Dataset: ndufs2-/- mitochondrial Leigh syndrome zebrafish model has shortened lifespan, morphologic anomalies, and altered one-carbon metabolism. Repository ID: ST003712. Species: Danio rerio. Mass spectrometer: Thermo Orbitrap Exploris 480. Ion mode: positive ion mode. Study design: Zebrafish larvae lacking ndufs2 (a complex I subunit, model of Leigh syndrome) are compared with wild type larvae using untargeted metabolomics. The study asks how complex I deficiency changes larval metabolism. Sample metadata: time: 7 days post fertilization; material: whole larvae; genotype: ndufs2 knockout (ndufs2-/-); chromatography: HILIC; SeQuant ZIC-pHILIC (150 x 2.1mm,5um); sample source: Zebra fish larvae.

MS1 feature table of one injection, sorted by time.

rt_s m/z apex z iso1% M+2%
59 651.437 9.3e5 - - -
59 778.577 8.7e5 - - -
59 690.544 7.7e5 1 43 -
59 655.190 7.7e5 - - -
59 880.576 7.6e5 - - -
59 779.579 7.6e5 - - -
59 776.619 7.4e5 1 55 -
59 752.502 7.3e5 - - -
59 735.497 7.1e5 - - -
59 770.511 7.0e5 - - -
59 640.680 7.0e5 - - -
59 797.590 7.0e5 - - -
59 664.449 6.7e5 - - -
59 838.608 6.5e5 - - -
59 575.388 6.4e5 - - -
59 226.776 6.3e5 - - -
59 704.524 6.3e5 - - -
59 86.953 6.2e5 - - -
59 576.397 6.2e5 - - -
59 751.606 6.1e5 - - -
59 662.780 6.1e5 - - -
59 640.429 6.0e5 - - -
59 846.671 5.9e5 - - -
59 87.401 5.5e5 - - -
59 766.517 5.1e5 - - -
59 190.148 4.9e5 - - -
59 849.622 4.9e5 - - -
59 812.524 4.8e5 - - -
59 716.561 4.7e5 - - -
59 86.840 4.6e5 - - -
59 819.575 4.5e5 - - -
59 82.953 4.3e5 - - -
59 87.177 4.1e5 - - -
59 92.846 3.9e5 - - -
59 618.407 3.9e5 - - -
59 582.396 3.8e5 - - -
59 466.313 3.8e5 - - -
60 84.286 1.8e6 - - -
60 820.623 1.7e6 - - -
60 766.530 1.5e6 - - -
60 81.395 1.2e6 - - -
60 770.571 1.1e6 1 42 -
60 855.575 1.1e6 - - -
60 84.733 1.1e6 - - -
60 745.595 1.0e6 - - -
60 694.460 1.0e6 1 53 -
60 761.612 9.5e5 - - -
60 81.619 8.8e5 - - -
60 87.625 8.2e5 - - -
60 158.154 8.1e5 - - -
60 802.634 7.4e5 - - -
60 739.511 6.9e5 - - -
60 816.624 6.8e5 - - -
60 798.602 6.6e5 - - -
60 700.574 6.6e5 - - -
60 620.423 6.4e5 - - -
60 892.656 6.3e5 - - -
60 89.843 5.8e5 - - -
60 619.414 5.7e5 - - -
60 89.842 5.5e5 - - -
60 752.561 5.5e5 - - -
60 791.627 5.5e5 - - -
60 848.618 5.4e5 - - -
60 546.368 5.4e5 - - -
60 742.540 5.1e5 - - -
60 451.307 5.0e5 - - -
60 828.613 5.0e5 - - -
60 788.524 5.0e5 - - -
60 648.435 4.8e5 - - -
60 800.618 4.7e5 - - -
60 763.548 4.6e5 - - -
60 226.192 4.5e5 - - -
60 84.948 4.5e5 - - -
60 488.326 4.2e5 - - -
60 81.507 3.6e5 - - -
60 827.543 3.4e5 - - -
60 678.508 3.4e5 - - -
60 604.407 3.3e5 - - -
61 814.634 1.3e6 - - -
61 606.407 1.0e6 - - -
61 518.355 7.7e5 - - -
61 680.444 7.5e5 - - -
61 822.592 6.9e5 - - -
61 578.376 6.7e5 - - -
61 512.468 5.5e5 - - -
61 791.543 5.2e5 - - -
61 692.524 5.1e5 - - -
61 626.169 4.7e5 - - -
61 768.497 2.9e5 - - -
63 760.611 1.6e6 1 51 -
63 796.587 1.1e6 - - -
63 761.568 1.0e6 - - -
63 636.418 1.0e6 - - -
63 592.392 8.5e5 - - -
63 816.650 6.9e5 - - -
63 696.439 6.5e5 - - -
63 673.426 5.6e5 - - -
63 785.655 5.2e5 - - -
63 245.187 5.1e5 - - -
63 178.123 4.6e5 - - -
